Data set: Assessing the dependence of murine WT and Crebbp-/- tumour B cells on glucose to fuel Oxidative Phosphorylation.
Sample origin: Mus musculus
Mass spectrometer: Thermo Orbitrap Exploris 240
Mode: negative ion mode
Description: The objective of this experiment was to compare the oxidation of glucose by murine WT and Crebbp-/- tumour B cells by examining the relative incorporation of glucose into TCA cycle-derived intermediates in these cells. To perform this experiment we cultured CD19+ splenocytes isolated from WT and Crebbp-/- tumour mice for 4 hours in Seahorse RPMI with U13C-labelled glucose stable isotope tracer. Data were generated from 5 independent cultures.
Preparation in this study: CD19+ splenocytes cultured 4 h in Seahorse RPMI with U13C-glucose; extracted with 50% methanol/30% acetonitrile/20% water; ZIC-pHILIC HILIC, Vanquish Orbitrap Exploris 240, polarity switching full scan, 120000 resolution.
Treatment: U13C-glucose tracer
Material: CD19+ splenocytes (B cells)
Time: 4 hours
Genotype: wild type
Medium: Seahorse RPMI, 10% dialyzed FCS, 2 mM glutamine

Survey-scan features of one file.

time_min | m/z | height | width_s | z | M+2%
7.51 | 564.997 | 4.2e4 | 5 | - | -
7.51 | 195.997 | 3.6e4 | 104 | - | -
7.51 | 505.106 | 3.4e4 | 6 | - | -
7.53 | 337.091 | 1.6e5 | 23 | - | -
7.53 | 164.000 | 1.4e5 | 24 | - | -
7.53 | 310.997 | 7.1e4 | 11 | - | -
7.53 | 91.050 | 6.6e4 | 9 | - | -
7.53 | 221.021 | 6.5e4 | 9 | - | -
7.53 | 818.195 | 4.8e4 | 7 | - | -
7.53 | 316.135 | 4.8e4 | 11 | - | -
7.55 | 482.092 | 2.8e5 | 9 | 1 | 15
7.55 | 88.040 | 2.0e5 | 11 | - | -
7.55 | 371.160 | 1.2e5 | 7 | - | -
7.55 | 208.017 | 9.8e4 | 7 | - | -
7.55 | 629.089 | 8.0e4 | 7 | - | -
7.55 | 277.059 | 5.5e4 | 7 | - | -
7.55 | 130.062 | 4.8e4 | 9 | - | -
7.55 | 332.073 | 3.7e4 | 6 | - | -
7.55 | 303.122 | 3.5e4 | 8 | - | -
7.55 | 355.014 | 3.3e4 | 7 | - | -
7.56 | 546.183 | 1.5e5 | 12 | - | -
7.56 | 423.208 | 6.8e4 | 10 | - | -
7.56 | 543.161 | 5.7e4 | 8 | - | -
7.56 | 366.030 | 4.2e4 | 9 | - | -
7.56 | 460.048 | 4.0e4 | 9 | - | -
7.56 | 376.949 | 3.8e4 | 13 | - | -
7.58 | 172.958 | 6.8e5 | 5 | - | -
7.58 | 396.164 | 1.5e5 | 9 | - | -
7.58 | 693.180 | 7.3e4 | 8 | - | -
7.58 | 341.150 | 6.4e4 | 8 | - | -
7.58 | 250.064 | 4.9e4 | 9 | - | -
7.58 | 504.074 | 3.3e4 | 10 | - | -
7.59 | 313.051 | 3.5e5 | 13 | 1 | 10
7.59 | 355.182 | 1.3e5 | 12 | - | -
7.59 | 167.054 | 4.7e4 | 19 | - | -
7.59 | 607.252 | 4.3e4 | 8 | - | -
7.61 | 353.043 | 7.1e4 | 11 | - | -
7.61 | 568.165 | 4.8e4 | 9 | - | -
7.61 | 524.139 | 4.7e4 | 9 | - | -
7.61 | 243.966 | 3.8e4 | 10 | - | -
7.61 | 207.990 | 3.4e4 | 19 | - | -
7.61 | 145.030 | 3.3e4 | 7 | - | -
7.62 | 269.964 | 4.6e4 | 12 | - | -
7.62 | 229.972 | 4.6e4 | 12 | - | -
7.62 | 166.059 | 3.9e4 | 37 | - | -
7.62 | 419.015 | 3.3e4 | 8 | - | -
7.62 | 304.135 | 3.3e4 | 8 | - | -
7.64 | 266.038 | 4.3e4 | 13 | - | -
7.64 | 201.071 | 3.7e4 | 37 | - | -
7.66 | 165.058 | 9.9e4 | 12 | - | -
7.67 | 206.047 | 4.1e5 | 13 | 1 | 5
7.67 | 377.142 | 3.2e5 | 14 | 1 | 10
7.67 | 173.957 | 1.7e5 | 13 | 1 | -
7.67 | 118.051 | 8.4e4 | 27 | - | -
7.67 | 421.168 | 7.3e4 | 14 | - | -
7.67 | 268.071 | 4.7e4 | 12 | - | -
7.67 | 156.943 | 4.4e4 | 30 | - | -
7.67 | 294.096 | 3.7e4 | 6 | - | -
7.67 | 228.932 | 3.4e4 | 7 | - | -
7.67 | 292.016 | 3.3e4 | 8 | - | -
7.69 | 154.947 | 2.9e5 | 13 | - | -
7.69 | 355.098 | 1.6e5 | 11 | - | -
7.69 | 250.037 | 1.4e5 | 14 | - | -
7.69 | 281.978 | 1.1e5 | 8 | - | -
7.69 | 290.029 | 9.2e4 | 10 | - | -
7.69 | 272.019 | 8.6e4 | 11 | - | -
7.69 | 108.013 | 6.3e4 | 8 | - | -
7.69 | 288.058 | 5.0e4 | 11 | - | -
7.69 | 162.960 | 3.8e4 | 13 | - | -
7.69 | 527.133 | 3.7e4 | 5 | - | -
7.69 | 222.915 | 3.7e4 | 10 | - | -
7.70 | 232.925 | 3.0e5 | 10 | - | -
7.70 | 272.883 | 2.5e5 | 5 | - | -
7.70 | 195.906 | 2.2e5 | 6 | - | -
7.70 | 208.935 | 1.2e5 | 12 | - | -
7.70 | 343.063 | 1.2e5 | 10 | - | -
7.70 | 174.955 | 1.1e5 | 12 | - | -
7.70 | 117.929 | 8.4e4 | 5 | - | -
7.70 | 310.902 | 6.2e4 | 6 | - | -
7.70 | 305.994 | 5.7e4 | 12 | - | -
7.70 | 319.100 | 5.1e4 | 8 | - | -
7.70 | 240.022 | 5.0e4 | 12 | - | -
7.70 | 210.932 | 4.9e4 | 13 | - | -
7.70 | 233.924 | 4.7e4 | 11 | - | -
7.70 | 170.102 | 4.6e4 | 37 | - | -
7.70 | 292.891 | 4.4e4 | 8 | - | -
7.70 | 444.199 | 4.2e4 | 53 | - | -
7.70 | 366.035 | 4.0e4 | 27 | - | -
7.70 | 410.042 | 3.5e4 | 29 | - | -
7.72 | 276.932 | 1.0e5 | 32 | - | -
7.72 | 312.011 | 7.1e4 | 9 | - | -
7.72 | 632.256 | 5.3e4 | 11 | - | -
7.72 | 328.925 | 4.6e4 | 37 | - | -
7.72 | 155.947 | 4.2e4 | 11 | - | -
7.72 | 297.055 | 4.0e4 | 6 | - | -
7.72 | 246.057 | 3.7e4 | 29 | - | -
7.73 | 106.041 | 8.1e4 | 6 | - | -
7.73 | 122.968 | 6.0e4 | 15 | - | -
7.73 | 328.155 | 4.0e4 | 98 | - | -
7.75 | 292.059 | 1.8e5 | 8 | - | -
7.75 | 298.914 | 4.4e4 | 14 | - | -
7.75 | 314.041 | 3.5e4 | 6 | - | -
7.77 | 331.145 | 1.9e5 | 8 | - | -
7.77 | 356.087 | 1.1e5 | 11 | - | -
7.77 | 273.008 | 6.8e4 | 7 | - | -
7.77 | 470.009 | 5.6e4 | 27 | - | -
7.77 | 166.051 | 3.9e4 | 32 | - | -
7.77 | 396.080 | 3.2e4 | 4 | - | -
7.78 | 503.146 | 7.6e4 | 7 | - | -
7.78 | 589.220 | 5.8e4 | 9 | - | -
7.78 | 378.994 | 4.5e4 | 7 | - | -
7.78 | 112.015 | 3.4e4 | 30 | - | -
7.80 | 334.105 | 4.1e5 | 10 | 1 | -
7.80 | 207.036 | 2.0e5 | 9 | - | -
7.80 | 397.004 | 1.3e5 | 9 | - | -
7.80 | 154.062 | 1.2e5 | 23 | - | -
7.80 | 265.021 | 6.7e4 | 10 | - | -
7.80 | 735.289 | 6.3e4 | 7 | - | -
7.80 | 183.018 | 6.1e4 | 10 | - | -
7.80 | 502.156 | 5.4e4 | 7 | - | -
7.80 | 241.012 | 4.9e4 | 11 | - | -
7.80 | 357.077 | 4.4e4 | 8 | - | -
7.80 | 351.060 | 3.8e4 | 7 | - | -
7.81 | 524.201 | 2.5e5 | 7 | 1 | -
7.81 | 127.051 | 2.0e5 | 9 | - | -
7.81 | 567.238 | 1.8e5 | 9 | 1 | -
7.81 | 320.026 | 1.4e5 | 9 | 1 | -
7.81 | 201.019 | 1.1e5 | 10 | - | -
7.81 | 329.078 | 6.3e4 | 8 | - | -
7.81 | 229.044 | 5.8e4 | 9 | - | -
7.81 | 692.253 | 5.2e4 | 6 | - | -
7.81 | 538.101 | 4.1e4 | 8 | - | -
7.81 | 476.108 | 4.0e4 | 9 | - | -
7.81 | 545.193 | 3.8e4 | 10 | - | -
7.83 | 239.140 | 2.6e5 | 146 | - | -
7.83 | 291.131 | 1.4e5 | 7 | - | -
7.83 | 481.164 | 8.6e4 | 7 | - | -
7.83 | 146.059 | 6.1e4 | 7 | - | -
7.83 | 345.023 | 5.8e4 | 9 | - | -
7.83 | 329.087 | 4.9e4 | 7 | - | -
7.83 | 678.237 | 3.7e4 | 5 | - | -
7.83 | 426.972 | 3.5e4 | 8 | - | -
7.83 | 124.040 | 3.3e4 | 148 | - | -
7.83 | 299.044 | 3.2e4 | 64 | - | -
7.84 | 165.058 | 1.1e5 | 10 | - | -
7.84 | 342.998 | 4.0e4 | 58 | - | -
7.86 | 299.097 | 5.3e5 | 7 | 1 | -
7.86 | 510.185 | 1.4e5 | 7 | - | -
7.86 | 321.079 | 7.8e4 | 7 | - | -
7.86 | 277.115 | 6.8e4 | 7 | - | -
7.86 | 166.023 | 6.8e4 | 56 | - | -
7.86 | 467.148 | 5.9e4 | 6 | - | -
7.86 | 514.107 | 4.0e4 | 7 | - | -
7.86 | 489.130 | 3.3e4 | 6 | - | -
7.87 | 315.062 | 4.5e4 | 7 | - | -
7.87 | 453.133 | 3.8e4 | 5 | - | -
7.87 | 317.130 | 3.3e4 | 8 | - | -
7.89 | 113.036 | 3.3e5 | 10 | - | -
7.89 | 193.021 | 1.0e5 | 9 | - | -
7.89 | 307.008 | 6.1e4 | 9 | - | -
7.89 | 496.169 | 5.5e4 | 7 | - | -
7.90 | 342.134 | 4.6e5 | 9 | 1 | -
7.90 | 285.082 | 2.9e5 | 7 | - | -
7.90 | 320.090 | 2.4e5 | 8 | - | -
7.90 | 153.028 | 1.4e5 | 10 | - | -
7.90 | 557.144 | 1.1e5 | 9 | - | -
7.90 | 165.058 | 9.7e4 | 6 | - | -
7.90 | 306.011 | 7.7e4 | 8 | 1 | -
7.90 | 553.222 | 7.6e4 | 8 | - | -
7.90 | 95.025 | 6.6e4 | 34 | - | -
7.90 | 314.097 | 6.5e4 | 8 | - | -
7.90 | 307.064 | 4.4e4 | 5 | - | -
7.90 | 350.069 | 3.7e4 | 13 | - | -
7.90 | 167.053 | 3.5e4 | 8 | - | -
7.90 | 562.160 | 3.3e4 | 9 | - | -
7.90 | 251.005 | 3.3e4 | 5 | - | -
7.92 | 300.081 | 9.1e4 | 8 | - | -
7.92 | 382.989 | 8.7e4 | 8 | - | -
7.92 | 500.091 | 4.1e4 | 7 | - | -
7.92 | 322.063 | 3.5e4 | 7 | - | -
7.92 | 258.992 | 3.4e4 | 8 | - | -
7.94 | 351.072 | 2.8e5 | 12 | 1 | -
7.94 | 195.906 | 2.2e5 | 5 | - | -
7.94 | 187.004 | 5.3e4 | 11 | - | -
7.97 | 195.051 | 1.1e5 | 18 | - | -
7.97 | 368.038 | 8.9e4 | 12 | - | -
7.97 | 78.919 | 3.7e4 | 142 | - | -
7.98 | 312.011 | 4.5e4 | 10 | - | -
7.98 | 313.931 | 4.3e4 | 15 | - | -
7.98 | 194.940 | 3.6e4 | 13 | - | -
8.00 | 667.119 | 1.3e5 | 13 | 1 | -
8.00 | 336.898 | 9.0e4 | 30 | 1 | -
8.00 | 411.090 | 5.8e4 | 13 | - | -
8.00 | 406.902 | 5.3e4 | 37 | - | -
8.00 | 305.994 | 3.8e4 | 11 | - | -
8.01 | 662.102 | 1.7e5 | 12 | 1 | 19
8.01 | 235.954 | 9.3e4 | 15 | - | -
8.01 | 561.128 | 6.4e4 | 6 | - | -
8.03 | 272.883 | 5.9e5 | 4 | - | -
8.03 | 195.906 | 4.5e5 | 4 | - | -
8.03 | 192.911 | 1.5e5 | 4 | - | -
8.03 | 273.883 | 1.2e5 | 5 | - | -
8.03 | 431.091 | 4.3e4 | 5 | - | -
8.03 | 203.056 | 4.3e4 | 81 | - | -
8.03 | 372.022 | 3.9e4 | 6 | - | -
8.03 | 672.136 | 3.7e4 | 7 | - | -
8.03 | 540.054 | 3.6e4 | 12 | - | -
8.03 | 167.054 | 3.5e4 | 6 | - | -
8.05 | 350.040 | 1.3e5 | 9 | - | -
8.05 | 324.094 | 7.3e4 | 6 | - | -
8.05 | 321.130 | 6.8e4 | 9 | - | -
8.05 | 344.023 | 6.5e4 | 7 | - | -
8.05 | 344.032 | 5.0e4 | 12 | - | -
8.05 | 312.972 | 4.0e4 | 26 | - | -
8.05 | 193.014 | 3.7e4 | 34 | - | -
8.06 | 517.164 | 3.3e5 | 10 | 1 | -
8.06 | 539.146 | 2.4e5 | 12 | 1 | 11
8.06 | 311.093 | 2.4e5 | 10 | - | -
8.06 | 304.061 | 1.4e5 | 13 | - | -
8.06 | 307.074 | 1.1e5 | 11 | - | -
8.06 | 258.921 | 7.7e4 | 33 | - | -
8.06 | 152.535 | 7.5e4 | 14 | - | -
8.06 | 728.252 | 5.8e4 | 11 | - | -
8.06 | 488.027 | 5.2e4 | 8 | - | -
8.06 | 410.050 | 4.2e4 | 9 | - | -
8.06 | 750.234 | 4.1e4 | 11 | - | -
8.06 | 76.520 | 4.0e4 | 10 | - | -
8.06 | 653.140 | 4.0e4 | 7 | - | -
8.06 | 225.077 | 3.7e4 | 124 | - | -
8.06 | 364.985 | 3.5e4 | 12 | - | -
8.08 | 321.087 | 1.8e5 | 12 | - | -
8.08 | 613.161 | 1.3e5 | 7 | 1 | -
8.08 | 635.143 | 1.3e5 | 7 | 1 | -
8.08 | 272.089 | 7.9e4 | 11 | - | -
8.08 | 657.125 | 5.3e4 | 7 | - | -
8.08 | 824.248 | 4.1e4 | 7 | - | -
8.08 | 846.231 | 3.5e4 | 4 | - | -
8.09 | 99.045 | 8.9e4 | 29 | - | -
8.09 | 326.125 | 3.9e4 | 30 | - | -
8.09 | 426.035 | 3.4e4 | 6 | - | -
8.11 | 91.022 | 4.9e5 | 105 | - | -
8.11 | 103.999 | 3.0e5 | 148 | - | -
8.11 | 497.093 | 1.7e5 | 12 | 1 | -
8.11 | 305.045 | 9.2e4 | 15 | - | -
8.11 | 708.182 | 6.3e4 | 10 | - | -
8.11 | 121.041 | 5.1e4 | 23 | - | -
8.11 | 513.058 | 4.3e4 | 7 | - | -
8.12 | 379.116 | 3.0e5 | 18 | 1 | -
8.12 | 475.111 | 2.1e5 | 10 | 1 | -
8.12 | 208.020 | 1.7e5 | 19 | - | -
8.12 | 146.042 | 1.1e5 | 6 | - | -
8.12 | 146.042 | 8.5e4 | 5 | - | -
8.12 | 188.056 | 5.9e4 | 20 | - | -
8.12 | 491.076 | 5.5e4 | 12 | - | -
8.12 | 321.010 | 4.1e4 | 16 | - | -
8.12 | 453.136 | 4.0e4 | 6 | - | -
8.12 | 341.993 | 3.4e4 | 14 | - | -
8.14 | 116.929 | 3.7e5 | 4 | - | -
8.14 | 590.204 | 8.0e4 | 17 | - | -
8.15 | 165.019 | 6.6e5 | 67 | - | -
8.15 | 102.056 | 5.7e5 | 8 | - | -
8.15 | 245.971 | 3.7e5 | 4 | - | -
8.15 | 272.883 | 3.5e5 | 4 | - | -
8.15 | 74.025 | 2.6e5 | 8 | - | -
8.15 | 195.906 | 2.3e5 | 4 | - | -
8.15 | 201.981 | 8.9e4 | 4 | - | -
8.15 | 100.040 | 8.5e4 | 270 | - | -
8.15 | 519.075 | 4.8e4 | 10 | - | -
8.17 | 165.058 | 1.1e5 | 49 | - | -
8.17 | 147.043 | 8.1e4 | 11 | - | -
8.17 | 353.037 | 8.1e4 | 9 | - | -
8.17 | 189.040 | 6.0e4 | 48 | - | -
8.17 | 569.225 | 4.6e4 | 13 | - | -
8.17 | 477.093 | 4.3e4 | 11 | - | -
8.17 | 542.144 | 3.8e4 | 7 | - | -
8.18 | 139.007 | 3.2e5 | 37 | - | -
8.18 | 104.035 | 2.1e5 | 13 | - | -
8.18 | 359.045 | 1.5e5 | 12 | 1 | -
8.18 | 173.046 | 1.3e5 | 147 | - | -
8.18 | 266.005 | 1.2e5 | 11 | - | -
8.18 | 500.081 | 1.1e5 | 7 | - | -
8.18 | 149.056 | 1.1e5 | 11 | - | -
8.18 | 478.099 | 7.6e4 | 7 | - | -
8.18 | 522.062 | 6.4e4 | 8 | - | -
8.18 | 695.206 | 5.5e4 | 8 | - | -
8.18 | 265.148 | 4.6e4 | 20 | - | -
8.18 | 266.940 | 4.1e4 | 10 | - | -
8.20 | 102.056 | 6.0e5 | 7 | 1 | -
8.20 | 331.046 | 3.1e5 | 9 | 1 | 10
8.20 | 110.985 | 1.5e5 | 11 | - | -
8.20 | 293.099 | 1.4e5 | 8 | 1 | -
8.20 | 506.098 | 1.3e5 | 9 | 1 | -
8.20 | 280.020 | 8.8e4 | 9 | - | -
8.20 | 327.997 | 8.7e4 | 11 | - | -
8.20 | 322.073 | 6.6e4 | 8 | - | -
8.20 | 175.025 | 6.1e4 | 12 | - | -
8.20 | 204.051 | 5.7e4 | 9 | - | -
8.20 | 542.133 | 5.4e4 | 10 | - | -
8.20 | 491.108 | 4.6e4 | 8 | - | -
8.20 | 539.085 | 4.5e4 | 12 | - | -
8.20 | 317.057 | 4.1e4 | 5 | - | -
8.20 | 515.091 | 3.5e4 | 10 | - | -
8.20 | 322.008 | 3.4e4 | 18 | - | -
8.20 | 396.166 | 3.4e4 | 21 | - | -
8.20 | 244.023 | 3.4e4 | 8 | - | -
8.20 | 243.062 | 3.3e4 | 8 | - | -
8.20 | 194.119 | 3.3e4 | 27 | - | -
8.20 | 449.055 | 3.3e4 | 5 | - | -
8.22 | 526.169 | 5.1e5 | 10 | 1 | 9
8.22 | 548.151 | 2.5e5 | 10 | 1 | -
8.22 | 209.030 | 1.8e5 | 89 | - | -
8.22 | 109.041 | 1.7e5 | 4 | - | -
8.22 | 568.222 | 1.7e5 | 13 | - | -
8.22 | 331.055 | 1.4e5 | 10 | - | -
8.22 | 484.116 | 1.3e5 | 7 | - | -
8.22 | 250.020 | 1.0e5 | 11 | - | -
8.22 | 383.084 | 8.4e4 | 7 | - | -
8.22 | 390.981 | 6.2e4 | 16 | - | -
8.22 | 97.041 | 6.0e4 | 103 | - | -
8.22 | 188.963 | 5.4e4 | 11 | - | -
8.22 | 191.056 | 5.4e4 | 28 | - | -
8.22 | 261.073 | 5.3e4 | 6 | - | -
8.22 | 711.168 | 5.0e4 | 9 | - | -
8.22 | 717.187 | 4.4e4 | 10 | - | -
8.22 | 92.025 | 4.2e4 | 16 | - | -
8.22 | 118.041 | 4.0e4 | 15 | - | -
8.22 | 317.066 | 3.4e4 | 6 | - | -
8.22 | 76.031 | 3.3e4 | 9 | - | -
8.22 | 506.085 | 3.3e4 | 8 | - | -
8.23 | 214.049 | 4.2e5 | 8 | - | -
8.23 | 353.028 | 1.6e5 | 11 | - | -
8.23 | 737.258 | 6.9e4 | 8 | - | -
8.23 | 425.136 | 5.1e4 | 7 | - | -
8.23 | 484.104 | 4.4e4 | 7 | - | -
8.23 | 528.080 | 4.0e4 | 7 | - | -
8.23 | 423.985 | 3.9e4 | 9 | - | -
8.25 | 272.883 | 4.4e5 | 4 | - | -
8.25 | 183.971 | 3.8e5 | 4 | - | -
8.25 | 195.906 | 2.6e5 | 4 | - | -
8.25 | 397.988 | 2.0e5 | 17 | 1 | 11
8.25 | 202.003 | 1.6e5 | 16 | - | -
8.25 | 192.911 | 1.1e5 | 5 | - | -
8.25 | 273.883 | 1.0e5 | 10 | - | -
8.25 | 184.002 | 7.6e4 | 15 | - | -
8.25 | 461.160 | 5.0e4 | 57 | - | -
8.25 | 184.969 | 3.6e4 | 7 | - | -
8.25 | 570.133 | 3.4e4 | 13 | - | -
8.26 | 191.020 | 6.2e5 | 91 | 1 | -
8.26 | 320.011 | 4.6e5 | 17 | - | -
8.26 | 186.026 | 7.8e4 | 14 | - | -
8.26 | 241.996 | 5.6e4 | 19 | - | -
8.26 | 498.147 | 4.3e4 | 6 | - | -
8.26 | 226.018 | 3.7e4 | 5 | - | -
8.28 | 147.030 | 5.0e5 | 58 | - | -
8.28 | 307.115 | 6.0e4 | 8 | - | -
8.28 | 273.992 | 5.3e4 | 6 | - | -
8.28 | 401.960 | 3.6e4 | 16 | - | -
8.28 | 520.129 | 3.4e4 | 4 | - | -
8.29 | 329.112 | 1.0e5 | 7 | - | -
8.29 | 357.071 | 9.6e4 | 6 | - | -
8.29 | 267.072 | 9.3e4 | 10 | - | -
8.29 | 540.200 | 4.5e4 | 6 | - | -
8.29 | 156.943 | 4.3e4 | 9 | - | -
8.29 | 208.935 | 3.8e4 | 5 | - | -
8.31 | 172.958 | 5.6e5 | 7 | - | -
8.31 | 206.047 | 1.7e5 | 8 | - | -
8.31 | 351.094 | 1.4e5 | 6 | - | -
8.31 | 377.142 | 1.1e5 | 7 | - | -
8.31 | 154.947 | 1.1e5 | 7 | - | -
8.31 | 562.182 | 5.0e4 | 6 | - | -
8.31 | 122.968 | 4.7e4 | 7 | - | -
8.31 | 355.098 | 4.5e4 | 5 | - | -
8.31 | 174.955 | 4.4e4 | 5 | - | -
8.31 | 290.029 | 3.8e4 | 7 | - | -
8.31 | 272.019 | 3.6e4 | 8 | - | -
8.32 | 116.929 | 3.0e5 | 7 | - | -
8.32 | 349.120 | 1.5e5 | 7 | - | -
8.32 | 323.047 | 5.6e4 | 7 | - | -
8.34 | 301.065 | 2.6e5 | 8 | 1 | -
8.34 | 78.959 | 1.8e5 | 11 | - | -
8.34 | 83.025 | 7.7e4 | 5 | - | -
8.34 | 250.037 | 5.7e4 | 8 | - | -
8.34 | 512.153 | 5.7e4 | 6 | - | -
8.34 | 280.036 | 4.1e4 | 8 | - | -
8.34 | 122.985 | 3.3e4 | 7 | - | -
8.36 | 244.059 | 6.2e5 | 8 | - | -
8.36 | 88.040 | 5.8e5 | 5 | - | -
8.36 | 182.059 | 4.7e5 | 9 | 1 | -
8.36 | 548.166 | 6.5e4 | 5 | - | -
8.36 | 180.952 | 3.7e4 | 5 | - | -
8.37 | 337.078 | 2.2e5 | 6 | 1 | -
8.37 | 526.184 | 8.6e4 | 9 | - | -
8.37 | 520.144 | 4.6e4 | 4 | - | -
8.37 | 359.060 | 4.2e4 | 6 | - | -
8.39 | 115.004 | 5.1e5 | 102 | - | -
8.39 | 135.040 | 2.6e5 | 5 | - | -
8.39 | 492.098 | 5.6e4 | 6 | - | -
8.39 | 631.200 | 5.1e4 | 5 | - | -
8.39 | 653.182 | 4.3e4 | 4 | - | -
8.40 | 315.096 | 2.9e5 | 8 | 1 | -
